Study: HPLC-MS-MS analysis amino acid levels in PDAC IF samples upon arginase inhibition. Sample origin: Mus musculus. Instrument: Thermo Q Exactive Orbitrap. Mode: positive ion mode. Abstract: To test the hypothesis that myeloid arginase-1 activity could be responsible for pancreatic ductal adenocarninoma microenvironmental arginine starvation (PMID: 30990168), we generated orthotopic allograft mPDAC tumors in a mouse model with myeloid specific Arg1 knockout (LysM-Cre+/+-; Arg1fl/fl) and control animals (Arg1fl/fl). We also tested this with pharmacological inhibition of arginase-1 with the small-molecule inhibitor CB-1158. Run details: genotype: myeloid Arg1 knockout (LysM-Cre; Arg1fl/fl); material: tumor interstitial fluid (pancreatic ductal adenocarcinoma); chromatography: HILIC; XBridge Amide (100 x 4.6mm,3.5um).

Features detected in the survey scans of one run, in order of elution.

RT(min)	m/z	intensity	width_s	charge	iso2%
6.99	363.1616	5.7e4	4	-	-
6.99	300.2009	4.7e4	9	-	-
6.99	123.0914	4.6e4	27	-	-
6.99	304.2114	3.7e4	6	-	-
6.99	139.0862	3.3e4	36	-	-
6.99	132.1212	2.9e4	17	-	-
6.99	66.0339	2.8e4	18	-	-
7.02	100.1119	6.4e5	9	1	-
7.02	240.1015	5.6e5	9	1	-
7.02	198.0102	4.1e5	12	1	30
7.02	113.1072	2.9e5	28	-	-
7.02	182.0478	1.6e5	10	-	-
7.02	168.9605	1.1e5	10	-	-
7.02	298.1138	9.5e4	10	-	-
7.02	114.1275	8.8e4	7	-	-
7.02	158.9806	6.9e4	9	-	-
7.02	199.1436	6.2e4	7	-	-
7.02	181.0526	4.9e4	8	-	-
7.02	194.0094	4.6e4	12	-	-
7.02	218.0819	4.2e4	7	-	-
7.02	216.0206	3.6e4	10	-	-
7.02	196.0063	3.2e4	11	-	-
7.02	87.0915	2.7e4	15	-	-
7.04	358.2062	1.2e5	9	-	-
7.04	118.1225	3.0e4	12	-	-
7.07	244.1539	2.6e5	10	1	-
7.07	411.1168	6.4e4	9	-	-
7.07	122.0729	3.9e4	9	-	-
7.07	176.0374	3.7e4	17	-	-
7.09	271.0742	7.5e4	9	-	-
7.12	116.1068	3.0e5	9	-	-
7.12	150.1060	3.3e4	9	-	-
7.14	112.0504	6.1e5	17	-	-
7.14	228.0975	2.5e5	17	1	-
7.14	177.0433	2.2e5	12	-	-
7.14	179.0403	2.0e5	12	-	-
7.14	314.1802	9.1e4	11	-	-
7.14	285.0464	8.3e4	12	-	-
7.14	181.0365	6.8e4	14	-	-
7.14	155.1177	4.5e4	18	-	-
7.14	88.0635	3.4e4	11	-	-
7.17	338.0494	2.3e5	11	-	-
7.17	340.0463	1.7e5	11	-	-
7.17	173.0806	1.4e5	9	-	-
7.17	336.0524	1.3e5	12	-	-
7.17	232.1661	1.1e5	9	-	-
7.17	283.0496	5.9e4	11	-	-
7.17	342.0434	5.8e4	9	-	-
7.17	287.0435	4.8e4	11	-	-
7.20	120.0686	9.4e4	11	-	-
7.20	102.1276	3.3e4	6	-	-
7.20	387.2130	2.7e4	11	-	-
7.22	130.0498	4.9e5	15	1	-
7.22	144.0653	3.1e5	26	-	-
7.22	158.0809	2.2e5	16	-	-
7.22	191.0481	1.8e5	9	-	-
7.22	159.0762	1.7e5	19	-	-
7.22	173.0918	1.2e5	18	-	-
7.22	204.0864	1.1e5	18	-	-
7.22	174.1125	9.8e4	15	-	-
7.22	171.0762	7.9e4	19	-	-
7.22	127.0500	5.4e4	12	-	-
7.22	153.0657	4.3e4	9	-	-
7.22	85.0275	3.4e4	11	-	-
7.22	124.0392	3.0e4	9	-	-
7.25	134.0269	4.9e5	7	-	-
7.25	270.1543	2.1e5	6	-	-
7.25	222.0968	1.3e5	18	-	-
7.25	172.0966	1.0e5	32	-	-
7.25	159.0510	8.9e4	6	-	-
7.25	253.1279	8.7e4	7	-	-
7.25	147.0762	8.5e4	15	-	-
7.25	127.0726	7.0e4	5	-	-
7.25	135.0664	6.5e4	14	-	-
7.25	156.1016	6.3e4	12	-	-
7.25	206.0842	5.4e4	8	-	-
7.25	186.1120	4.7e4	19	-	-
7.25	186.0756	4.5e4	11	-	-
7.25	239.1235	3.8e4	11	-	-
7.27	138.0428	4.2e5	7	-	-
7.27	60.0639	2.1e5	13	-	-
7.27	270.0846	1.6e5	7	-	-
7.27	219.0793	1.6e5	6	-	-
7.27	275.1096	1.5e5	6	-	-
7.27	169.0606	1.1e5	18	-	-
7.27	190.1070	7.2e4	26	-	-
7.27	285.0824	6.8e4	7	-	-
7.27	256.1176	6.3e4	7	-	-
7.27	138.0545	5.6e4	17	-	-
7.27	133.0717	3.4e4	12	-	-
7.30	218.1859	4.9e5	7	-	-
7.30	195.0984	2.9e5	7	-	-
7.30	444.1933	2.9e5	6	-	-
7.30	434.1661	2.4e5	6	-	-
7.30	385.3164	2.0e5	7	-	-
7.30	137.0399	1.9e5	9	-	-
7.30	230.1381	1.8e5	7	-	-
7.30	246.2059	1.8e5	28	-	-
7.30	286.1503	1.4e5	9	-	-
7.30	390.1608	1.1e5	7	-	-
7.30	170.0600	9.0e4	7	-	-
7.30	130.0611	9.0e4	6	-	-
7.30	288.1799	7.5e4	6	-	-
7.30	152.0565	6.5e4	6	-	-
7.30	260.1488	5.4e4	6	-	-
7.30	155.0813	4.8e4	9	-	-
7.30	225.1887	3.8e4	97	-	-
7.32	111.0809	5.8e5	6	-	-
7.32	169.0842	5.5e5	10	-	-
7.32	217.1396	5.4e5	9	-	-
7.32	118.0649	4.4e5	10	-	-
7.32	207.1122	4.3e5	7	-	-
7.32	190.1436	4.2e5	7	-	-
7.32	146.0599	3.9e5	10	-	-
7.32	159.0915	3.7e5	9	-	-
7.32	278.1705	3.4e5	9	-	-
7.32	144.0805	3.3e5	9	-	-
7.32	289.1863	3.3e5	6	-	-
7.32	155.0870	2.9e5	24	-	-
7.32	206.0945	2.6e5	6	-	-
7.32	158.0898	2.6e5	9	-	-
7.32	262.2009	2.4e5	27	-	-
7.32	174.1065	2.3e5	10	-	-
7.32	274.0813	2.3e5	7	-	-
7.32	346.3305	2.2e5	6	-	-
7.32	190.0861	2.2e5	10	-	-
7.32	160.0755	2.1e5	7	-	-
7.32	132.0813	2.0e5	13	-	-
7.32	265.0345	2.0e5	9	-	-
7.32	231.0836	2.0e5	9	-	-
7.32	303.0647	1.8e5	6	-	-
7.32	177.1017	1.8e5	9	-	-
7.32	249.0606	1.8e5	9	-	-
7.32	264.0539	1.6e5	9	-	-
7.32	236.0508	1.6e5	14	-	-
7.32	332.0955	1.5e5	7	-	-
7.32	243.2177	1.5e5	4	-	-
7.32	231.1334	1.4e5	6	-	-
7.32	121.9743	1.3e5	11	-	-
7.32	371.3007	1.1e5	4	-	-
7.32	365.0016	1.0e5	7	-	-
7.32	326.1452	9.2e4	9	-	-
7.32	202.1073	6.6e4	11	-	-
7.32	238.9868	5.4e4	8	-	-
7.32	157.0971	5.0e4	7	-	-
7.32	395.1945	4.8e4	21	-	-
7.32	75.0553	4.2e4	70	-	-
7.32	299.2574	3.5e4	18	-	-
7.34	130.0650	6.4e5	9	-	-
7.34	242.0995	6.1e5	10	-	-
7.34	258.0734	5.7e5	10	1	-
7.34	243.0527	4.2e5	11	-	-
7.34	139.1116	4.0e5	23	-	-
7.34	140.0792	3.7e5	9	-	-
7.34	209.1016	3.6e5	9	-	-
7.34	167.0834	3.5e5	9	-	-
7.34	149.0595	2.8e5	10	-	-
7.34	131.0492	2.8e5	10	-	-
7.34	152.1073	2.4e5	10	-	-
7.34	226.0237	1.9e5	7	-	-
7.34	114.0723	1.8e5	8	-	-
7.34	226.1280	1.7e5	9	-	-
7.34	103.0541	1.7e5	9	-	-
7.34	210.0495	1.2e5	10	-	-
7.34	67.0417	8.9e4	52	-	-
7.34	107.0489	8.8e4	8	-	-
7.34	77.0379	7.2e4	9	-	-
7.34	432.7305	7.0e4	7	-	-
7.34	184.1805	4.7e4	9	-	-
7.34	214.1800	4.1e4	23	-	-
7.37	170.0810	4.3e5	10	-	-
7.37	76.0756	5.2e4	57	-	-
7.37	214.8359	5.1e4	18	-	-
7.37	395.1476	4.8e4	6	-	-
7.39	223.0338	6.6e5	8	-	-
7.39	190.9960	5.7e5	8	-	-
7.39	180.1452	4.8e5	18	-	-
7.39	418.2045	2.7e5	8	-	-
7.39	239.0078	2.4e5	8	-	-
7.39	408.1771	2.2e5	10	-	-
7.39	317.2176	2.2e5	10	-	-
7.39	366.1302	1.5e5	6	-	-
7.39	423.3418	9.1e4	14	-	-
7.39	410.7170	7.2e4	11	-	-
7.39	255.1185	7.0e4	13	-	-
7.39	91.0520	6.6e4	44	-	-
7.39	121.0871	5.9e4	24	-	-
7.39	241.9976	5.9e4	7	-	-
7.39	230.0334	5.4e4	6	-	-
7.39	422.1942	5.4e4	21	-	-
7.42	139.1131	7.2e5	8	-	-
7.42	139.1233	6.8e5	20	-	-
7.42	332.1461	5.3e5	8	-	-
7.42	259.1050	3.3e5	8	-	-
7.42	260.9897	2.4e5	10	-	-
7.42	245.0157	2.0e5	10	-	-
7.42	228.1955	1.8e5	30	-	-
7.42	259.1649	1.7e5	8	-	-
7.42	139.1093	1.7e5	20	-	-
7.42	217.1179	1.6e5	10	-	-
7.42	136.0757	1.4e5	11	-	-
7.42	98.9840	1.3e5	7	-	-
7.42	139.1310	1.2e5	13	-	-
7.42	412.1397	1.2e5	11	-	-
7.42	279.1334	1.1e5	14	-	-
7.42	140.0104	8.5e4	8	-	-
7.42	170.8541	8.4e4	30	-	-
7.42	160.1159	6.0e4	91	-	-
7.42	112.0754	5.5e4	20	-	-
7.42	94.0650	3.6e4	7	-	-
7.44	381.2100	5.1e5	14	-	-
7.44	339.1323	4.6e5	14	-	-
7.44	140.1251	4.1e5	18	-	-
7.44	301.1516	3.4e5	10	-	-
7.44	192.0651	3.3e5	8	-	-
7.44	339.1630	2.5e5	7	-	-
7.44	268.1036	2.0e5	30	-	-
7.44	100.0756	1.9e5	34	-	-
7.44	127.0156	1.8e5	8	-	-
7.44	268.1398	1.8e5	7	-	-
7.44	305.1620	1.7e5	13	-	-
7.44	275.1709	1.5e5	7	-	-
7.44	276.9634	1.2e5	7	-	-
7.44	160.0965	1.1e5	17	-	-
7.44	187.0364	1.0e5	13	-	-
7.44	123.1166	9.4e4	17	-	-
7.44	331.9878	9.2e4	20	-	-
7.44	275.1573	8.9e4	8	-	-
7.44	375.0973	8.5e4	15	-	-
7.44	89.1072	8.4e4	28	-	-
7.44	244.1904	7.9e4	30	-	-
7.44	174.0760	6.9e4	7	-	-
7.44	337.1419	6.4e4	20	-	-
7.44	172.8514	6.2e4	23	-	-
7.44	290.0905	5.9e4	17	-	-
7.44	198.0523	5.5e4	31	-	-
7.44	127.0322	4.0e4	17	-	-
7.46	146.1174	8.0e5	11	-	-
7.46	159.0275	3.1e5	10	-	-
7.46	170.1284	2.6e5	14	-	-
7.46	88.0756	2.5e5	148	-	-
7.46	132.0908	1.7e5	13	-	-
7.46	341.2902	1.5e5	11	-	-
7.46	318.1904	1.3e5	17	-	-
7.46	172.1191	1.2e5	23	-	-
7.46	114.0549	1.0e5	35	-	-
7.46	127.0864	8.6e4	48	-	-
7.46	219.1354	8.4e4	6	-	-
7.46	132.8118	7.7e4	13	-	-
7.46	156.0651	7.6e4	7	-	-
7.46	376.1006	7.1e4	7	-	-
7.46	109.0760	6.7e4	18	-	-
7.46	203.1831	6.5e4	20	-	-
7.46	75.0309	6.3e4	8	-	-
7.46	60.0576	6.0e4	21	-	-
7.46	168.0651	4.5e4	35	-	-
7.48	230.1383	4.5e5	11	1	-
7.48	125.0708	1.3e5	122	-	-
7.48	69.0448	9.3e4	129	-	-
7.48	470.3688	8.9e4	11	-	-
7.48	131.3974	7.7e4	18	-	-
7.48	125.0760	5.9e4	33	-	-
7.48	347.2894	4.6e4	10	-	-
7.51	139.1075	1.1e5	21	-	-
7.51	182.1021	8.3e4	10	-	-
7.51	180.1015	7.3e4	16	-	-
7.51	255.0906	4.7e4	11	-	-
7.51	74.0784	4.7e4	8	-	-
7.51	157.0968	4.6e4	8	-	-
7.53	303.0364	4.3e5	22	-	-
7.53	273.0479	3.9e5	13	-	-
7.53	132.1183	2.0e5	13	-	-
7.53	187.0573	1.9e5	7	-	-
7.53	203.0314	1.6e5	8	-	-
7.53	217.0681	1.4e5	8	-	-
7.53	139.1293	1.3e5	18	-	-
7.53	233.0419	1.3e5	8	-	-
7.53	219.1223	8.5e4	47	-	-
7.53	257.0738	8.1e4	14	-	-
7.53	332.3222	7.8e4	15	-	-
7.53	132.0604	7.1e4	11	-	-
7.53	139.8863	6.5e4	13	-	-
7.53	165.1131	4.9e4	11	-	-
7.53	93.0650	4.6e4	11	-	-
7.53	104.1068	3.1e4	11	-	-
7.55	129.1385	8.3e5	27	1	-
7.55	266.0744	7.7e5	8	1	-
7.55	158.1649	7.1e5	24	1	-
7.55	148.0965	4.5e5	11	-	-
7.55	246.1332	3.9e5	11	1	-
7.55	287.0624	3.1e5	20	-	-
7.55	91.1131	1.6e5	23	-	-
7.55	487.1775	1.5e5	6	-	-
7.55	342.2743	1.4e5	11	-	-
7.55	274.1645	1.4e5	11	-	-
7.55	256.0942	1.3e5	8	-	-
7.55	132.0656	1.3e5	34	-	-
7.55	240.1202	1.1e5	8	-	-
7.55	201.1117	8.5e4	46	-	-
7.55	194.1649	8.5e4	18	-	-
7.55	256.1750	6.2e4	41	-	-
7.55	192.1225	6.2e4	10	-	-
7.55	303.2017	5.8e4	6	-	-
7.55	172.1329	5.4e4	30	-	-
7.58	276.1800	3.3e5	10	-	-
7.58	91.1068	2.3e5	20	-	-
7.58	271.0961	1.6e5	21	-	-
7.58	132.1158	1.2e5	14	-	-
7.58	368.1807	9.5e4	15	-	-
7.58	147.1619	9.4e4	25	-	-
7.58	324.0584	8.7e4	8	-	-
7.58	69.0699	7.7e4	11	-	-
7.58	419.1569	6.8e4	15	-	-
7.58	257.0152	5.7e4	7	-	-
7.60	176.0656	6.4e5	10	-	-
7.60	138.1217	5.6e5	11	-	-
7.60	141.1230	5.5e5	21	-	-
7.60	208.0134	2.5e5	11	-	-
7.60	137.1122	2.2e5	21	-	-
7.60	199.9987	1.7e5	32	-	-
7.60	221.0917	1.7e5	13	-	-
7.60	112.1120	1.6e5	30	-	-
7.60	230.9217	1.6e5	7	-	-
7.60	278.1132	1.5e5	11	-	-
7.60	198.9740	1.4e5	10	-	-
7.60	132.1206	1.3e5	11	-	-
7.60	74.0866	1.0e5	9	-	-
7.60	116.8908	8.2e4	10	-	-
7.60	297.1075	6.8e4	7	-	-
7.60	143.0813	6.2e4	13	-	-
7.60	237.0865	6.1e4	9	-	-
7.60	123.9406	6.1e4	11	-	-
7.60	132.1377	6.0e4	11	-	-
7.60	319.0895	5.6e4	8	-	-
7.60	167.0126	5.5e4	8	-	-
7.60	316.0688	5.5e4	6	-	-
7.60	154.8803	5.3e4	6	-	-
7.60	252.0153	5.0e4	11	-	-
7.60	200.0419	5.0e4	24	-	-
7.63	139.1132	8.5e5	20	-	-
7.63	192.0394	7.6e5	11	-	-
7.63	199.0566	7.5e5	10	-	-
7.63	183.0827	6.4e5	11	-	-
7.63	80.9478	4.7e5	34	-	-
7.63	98.9186	2.7e5	39	-	-
7.63	215.0305	2.4e5	10	-	-
7.63	214.9478	2.3e5	10	-	-
7.63	319.0103	2.0e5	20	-	-
7.63	155.0103	1.2e5	11	-	-
7.63	300.0950	1.1e5	13	-	-
7.63	121.0397	1.1e5	14	-	-
7.63	215.1386	1.1e5	24	-	-
7.63	122.9245	1.0e5	13	-	-
7.63	132.0503	1.0e5	14	-	-
7.63	293.0778	8.9e4	10	-	-
7.63	158.9959	8.6e4	34	-	-
7.63	197.9601	7.8e4	37	-	-
7.63	265.1544	7.3e4	7	-	-
7.63	82.0262	7.1e4	23	-	-
7.63	213.9340	6.7e4	30	-	-
7.63	75.0567	6.1e4	47	-	-
7.63	194.0377	5.8e4	6	-	-
7.63	139.9144	5.1e4	10	-	-
7.63	227.0691	4.7e4	10	-	-
7.65	260.0528	6.4e5	10	-	-
7.65	166.9505	6.3e5	23	-	-
7.65	244.0789	4.5e5	11	-	-
7.65	114.8926	3.4e5	37	-	-
7.65	98.9747	9.0e4	21	-	-
7.65	102.0911	8.3e4	35	-	-
7.65	106.0456	8.1e4	25	-	-
7.65	200.1643	8.0e4	39	-	-
7.65	90.9766	7.9e4	11	-	-
7.65	246.0945	7.8e4	13	-	-
7.65	257.0532	6.4e4	6	-	-
7.65	182.0257	5.9e4	27	-	-
7.65	204.0155	5.9e4	11	-	-
7.65	312.0724	5.3e4	6	-	-
7.65	286.2484	4.4e4	18	-	-
7.67	118.1223	5.8e5	11	-	-
7.67	215.2226	4.2e5	30	1	-
7.67	140.1251	2.2e5	6	-	-
7.67	192.1015	2.2e5	10	-	-
7.67	219.0971	1.6e5	10	-	-
7.67	190.1546	1.6e5	17	-	-
7.67	224.1125	1.1e5	18	-	-
7.67	186.0757	6.4e4	14	-	-
7.67	184.1805	6.1e4	18	-	-
7.67	169.0970	4.7e4	14	-	-
7.70	211.2729	3.8e5	15	1	-
7.70	216.1703	3.4e5	8	-	-
7.70	322.0540	2.9e5	10	-	-
7.70	176.1468	2.8e5	8	-	-
7.70	204.0864	2.3e5	13	-	-
7.70	218.0333	1.6e5	24	-	-
7.70	222.0967	1.5e5	13	-	-
7.70	306.0800	1.4e5	11	-	-
7.70	61.0105	8.2e4	8	-	-
7.70	210.2665	7.3e4	13	-	-
7.70	270.9823	6.8e4	13	-	-
